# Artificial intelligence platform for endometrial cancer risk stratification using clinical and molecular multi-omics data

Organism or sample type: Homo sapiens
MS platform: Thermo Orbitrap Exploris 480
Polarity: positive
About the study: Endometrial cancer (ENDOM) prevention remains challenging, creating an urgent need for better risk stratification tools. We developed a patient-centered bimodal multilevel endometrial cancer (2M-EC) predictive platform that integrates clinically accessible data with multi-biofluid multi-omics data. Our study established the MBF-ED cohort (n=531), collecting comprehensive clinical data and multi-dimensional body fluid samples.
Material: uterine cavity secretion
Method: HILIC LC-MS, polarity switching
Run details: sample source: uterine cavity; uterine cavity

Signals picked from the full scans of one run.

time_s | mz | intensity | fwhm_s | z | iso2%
11 | 74.096 | 1.7e7 | 7 | 1 | -
11 | 136.062 | 5.6e6 | 9 | - | -
17 | 74.096 | 1.5e7 | 3 | - | -
19 | 136.062 | 5.3e6 | 9 | - | -
21 | 74.096 | 1.7e7 | 6 | - | -
23 | 102.128 | 7.7e6 | 18 | - | -
24 | 475.297 | 8.2e6 | 3 | 1 | 5
26 | 74.096 | 1.6e7 | 3 | - | -
28 | 376.288 | 5.3e6 | 3 | - | -
29 | 663.453 | 7.9e8 | 3 | 1 | 12
29 | 607.391 | 1.3e8 | 3 | 1 | 8
29 | 708.511 | 6.4e7 | 3 | 1 | 12
29 | 551.328 | 5.1e7 | 3 | 1 | 8
29 | 736.542 | 3.9e7 | 3 | 1 | 12
29 | 495.266 | 3.3e7 | 3 | 1 | 8
29 | 355.284 | 2.9e7 | 3 | 1 | -
29 | 73.718 | 2.8e7 | 3 | - | -
29 | 327.253 | 2.5e7 | 3 | 1 | -
29 | 516.425 | 1.9e7 | 3 | 1 | 9
29 | 439.203 | 1.2e7 | 3 | 1 | -
29 | 544.457 | 1.2e7 | 3 | 1 | -
29 | 680.480 | 1.0e7 | 3 | 1 | 15
29 | 488.394 | 1.0e7 | 3 | 1 | -
29 | 383.315 | 8.6e6 | 3 | 1 | -
29 | 348.257 | 6.5e6 | 3 | - | -
29 | 327.078 | 6.5e6 | 3 | 1 | -
29 | 407.385 | 5.7e7 | 3 | 1 | -
29 | 429.373 | 1.9e7 | 3 | 1 | 8
29 | 637.305 | 1.7e7 | 3 | 1 | -
29 | 685.435 | 1.7e7 | 3 | 1 | 12
29 | 379.354 | 1.1e7 | 3 | 1 | -
29 | 536.428 | 1.1e7 | 3 | 1 | -
29 | 499.333 | 9.3e6 | 3 | 1 | -
29 | 393.370 | 8.7e6 | 3 | 1 | -
29 | 531.274 | 8.6e6 | 3 | 1 | -
29 | 701.409 | 7.7e6 | 3 | 1 | 12
29 | 355.070 | 6.6e6 | 3 | 1 | 23
29 | 473.317 | 5.8e6 | 3 | - | -
29 | 653.441 | 5.3e6 | 3 | 1 | -
30 | 326.342 | 7.2e7 | 3 | 1 | -
30 | 538.444 | 3.2e7 | 3 | 1 | 4
30 | 340.357 | 2.6e7 | 3 | - | -
30 | 431.179 | 1.7e7 | 3 | - | -
30 | 149.023 | 1.1e7 | 3 | - | -
30 | 288.269 | 8.0e6 | 3 | - | -
30 | 310.310 | 5.5e6 | 3 | - | -
30 | 732.635 | 5.4e6 | 3 | - | -
31 | 336.312 | 2.2e8 | 5 | 1 | 2
31 | 298.310 | 4.9e7 | 3 | 1 | -
31 | 351.323 | 4.3e7 | 3 | - | -
31 | 433.177 | 4.1e7 | 3 | 1 | -
31 | 312.326 | 3.3e7 | 3 | 1 | -
31 | 260.238 | 2.9e7 | 3 | - | -
31 | 284.295 | 1.4e7 | 3 | - | -
31 | 338.342 | 1.3e7 | 4 | - | -
31 | 119.086 | 1.1e7 | 3 | - | -
31 | 347.315 | 2.8e8 | 3 | 1 | -
31 | 364.342 | 9.7e7 | 3 | - | -
31 | 232.133 | 9.3e7 | 3 | - | -
31 | 369.297 | 3.0e7 | 3 | - | -
31 | 493.384 | 2.6e7 | 3 | 1 | -
31 | 421.317 | 2.4e7 | 2 | - | -
31 | 393.286 | 2.1e7 | 3 | - | -
31 | 392.373 | 8.5e6 | 3 | - | -
31 | 521.416 | 8.2e6 | 3 | - | -
31 | 275.258 | 5.6e6 | 3 | - | -
31 | 375.347 | 5.1e6 | 3 | - | -
32 | 391.341 | 6.9e8 | 3 | 1 | 4
32 | 319.284 | 5.9e8 | 3 | 1 | 2
32 | 408.368 | 3.5e8 | 3 | 1 | 4
32 | 376.259 | 2.4e8 | 3 | 1 | -
32 | 151.096 | 7.8e7 | 3 | 1 | -
32 | 413.323 | 5.0e7 | 3 | 1 | -
32 | 341.266 | 4.7e7 | 3 | - | -
32 | 436.399 | 3.9e7 | 3 | - | -
32 | 537.410 | 2.2e7 | 3 | - | -
32 | 280.250 | 2.1e7 | 3 | - | -
32 | 429.298 | 2.0e7 | 3 | - | -
32 | 357.240 | 1.6e7 | 3 | - | -
32 | 565.442 | 9.4e6 | 3 | 1 | -
32 | 354.337 | 6.3e6 | 2 | - | -
33 | 363.310 | 2.0e9 | 3 | 1 | 3
33 | 380.337 | 6.1e8 | 3 | 1 | 3
33 | 385.292 | 8.6e7 | 3 | 1 | -
33 | 195.123 | 6.5e7 | 3 | - | -
33 | 89.060 | 4.4e7 | 9 | - | -
33 | 401.266 | 3.1e7 | 3 | 1 | -
33 | 377.326 | 7.6e6 | 3 | - | -
33 | 554.425 | 6.3e6 | 3 | - | -
33 | 452.394 | 1.1e9 | 3 | 1 | 4
33 | 435.368 | 7.4e8 | 3 | 1 | 5
33 | 457.349 | 6.9e7 | 3 | 1 | -
33 | 480.425 | 6.5e7 | 3 | 1 | -
33 | 133.086 | 4.2e7 | 8 | 1 | -
33 | 581.437 | 3.6e7 | 3 | - | -
33 | 473.323 | 3.0e7 | 3 | - | -
33 | 609.467 | 9.8e6 | 3 | - | -
33 | 295.260 | 7.5e6 | 2 | - | -
34 | 424.363 | 2.7e9 | 3 | 1 | 4
34 | 407.336 | 2.2e9 | 3 | 1 | 3
34 | 429.318 | 1.6e8 | 3 | 1 | 4
34 | 239.149 | 8.5e7 | 3 | 1 | -
34 | 445.292 | 6.8e7 | 3 | 1 | -
34 | 625.463 | 3.7e7 | 2 | - | -
34 | 415.211 | 3.1e7 | 3 | 1 | -
34 | 438.378 | 2.0e7 | 3 | - | -
34 | 653.494 | 1.2e7 | 3 | - | -
34 | 421.352 | 1.0e7 | 3 | - | -
34 | 642.478 | 6.7e6 | 3 | - | -
35 | 496.420 | 2.1e9 | 3 | 1 | 6
35 | 479.394 | 6.0e8 | 3 | 1 | 6
35 | 524.451 | 1.1e8 | 3 | 1 | -
35 | 501.376 | 8.7e7 | 3 | 1 | -
35 | 517.350 | 5.6e7 | 3 | - | -
35 | 468.388 | 5.8e9 | 3 | 1 | 5
35 | 451.363 | 1.8e9 | 3 | 1 | 5
35 | 473.344 | 2.3e8 | 3 | 1 | -
35 | 489.318 | 1.6e8 | 3 | 1 | 9
35 | 283.175 | 7.9e7 | 3 | 1 | -
35 | 482.404 | 3.1e7 | 3 | 1 | -
35 | 669.489 | 2.8e7 | 3 | - | -
35 | 177.112 | 2.5e7 | 8 | 1 | -
35 | 257.248 | 1.8e7 | 10 | - | -
35 | 465.378 | 7.5e6 | 3 | - | -
36 | 568.478 | 1.3e8 | 3 | 1 | 6
36 | 352.307 | 1.8e7 | 4 | - | -
36 | 554.462 | 9.6e6 | 3 | - | -
36 | 221.138 | 8.2e6 | 9 | - | -
37 | 540.446 | 2.8e9 | 3 | 1 | 6
37 | 523.420 | 4.4e8 | 3 | 1 | 6
37 | 545.402 | 1.1e8 | 3 | 1 | -
37 | 561.375 | 8.6e7 | 4 | - | -
37 | 526.430 | 5.0e7 | 3 | - | -
37 | 301.274 | 1.3e7 | 9 | - | -
37 | 512.414 | 8.5e9 | 3 | 1 | 6
37 | 495.389 | 1.4e9 | 3 | 1 | 7
37 | 517.370 | 2.4e8 | 3 | 1 | -
37 | 533.344 | 1.9e8 | 3 | 1 | -
37 | 327.201 | 9.8e7 | 3 | 1 | -
37 | 128.105 | 8.7e6 | 3 | - | -
37 | 71.086 | 5.6e6 | 7 | - | -
38 | 584.472 | 2.7e9 | 3 | 1 | 7
38 | 567.446 | 2.8e8 | 3 | 1 | -
38 | 589.427 | 8.5e7 | 3 | 1 | -
38 | 612.504 | 7.3e7 | 3 | 1 | -
38 | 570.457 | 3.5e7 | 3 | - | -
38 | 484.385 | 2.3e7 | 3 | - | -
38 | 606.405 | 2.2e7 | 3 | - | -
38 | 265.165 | 6.1e6 | 11 | - | -
39 | 556.440 | 9.0e9 | 3 | 1 | 7
39 | 539.415 | 1.0e9 | 3 | 1 | -
39 | 561.397 | 2.3e8 | 3 | 1 | 7
39 | 577.371 | 2.0e8 | 3 | 1 | 11
39 | 371.227 | 6.5e7 | 3 | - | -
39 | 542.425 | 1.7e7 | 3 | - | -
39 | 139.112 | 1.1e7 | 3 | - | -
39 | 85.101 | 5.7e6 | 8 | - | -
39 | 628.499 | 2.5e9 | 3 | 1 | 8
39 | 611.472 | 1.8e8 | 3 | 1 | 8
39 | 633.454 | 7.6e7 | 3 | - | -
39 | 656.530 | 6.0e7 | 3 | 1 | -
39 | 614.484 | 3.3e7 | 3 | - | -
39 | 528.409 | 2.5e7 | 3 | - | -
40 | 600.466 | 9.6e9 | 3 | 1 | 7
40 | 583.441 | 7.8e8 | 3 | 1 | 6
40 | 605.423 | 2.5e8 | 3 | 1 | -
40 | 621.397 | 2.1e8 | 3 | 1 | 11
40 | 415.253 | 5.4e7 | 3 | 1 | -
41 | 672.525 | 2.8e9 | 3 | 1 | 9
41 | 655.498 | 1.7e8 | 3 | 1 | -
41 | 677.479 | 8.4e7 | 2 | 1 | -
41 | 74.726 | 7.9e7 | 3 | - | -
41 | 700.556 | 7.0e7 | 3 | 1 | -
41 | 74.724 | 1.4e7 | 5 | - | -
41 | 117.091 | 5.4e6 | 5 | - | -
41 | 649.449 | 2.9e8 | 2 | 1 | 9
41 | 665.423 | 2.3e8 | 3 | 1 | -
41 | 459.279 | 4.4e7 | 3 | 1 | -
41 | 572.437 | 3.3e7 | 3 | - | -
41 | 658.509 | 2.7e7 | 3 | - | -
41 | 156.138 | 1.4e7 | 3 | - | -
42 | 644.492 | 1.0e10 | 3 | 1 | 9
42 | 627.467 | 6.9e8 | 3 | 1 | -
42 | 311.269 | 5.2e8 | 3 | 1 | -
42 | 71.611 | 3.6e8 | 3 | - | -
42 | 699.525 | 1.0e8 | 2 | 1 | -
42 | 744.583 | 4.0e7 | 3 | - | -
42 | 71.834 | 2.9e7 | 3 | - | -
43 | 716.551 | 2.1e9 | 3 | 1 | 10
43 | 616.463 | 3.6e7 | 3 | 1 | -
43 | 79.729 | 3.1e7 | 3 | - | -
43 | 688.518 | 9.3e9 | 3 | 1 | 10
43 | 671.493 | 5.0e8 | 3 | - | -
43 | 709.449 | 1.9e8 | 2 | - | -
43 | 788.609 | 4.0e7 | 2 | - | -
43 | 765.532 | 3.9e7 | 2 | - | -
43 | 503.306 | 3.1e7 | 5 | - | -
43 | 674.501 | 1.3e7 | 2 | - | -
44 | 732.545 | 6.4e9 | 2 | 1 | 11
44 | 760.577 | 1.6e9 | 2 | 1 | 11
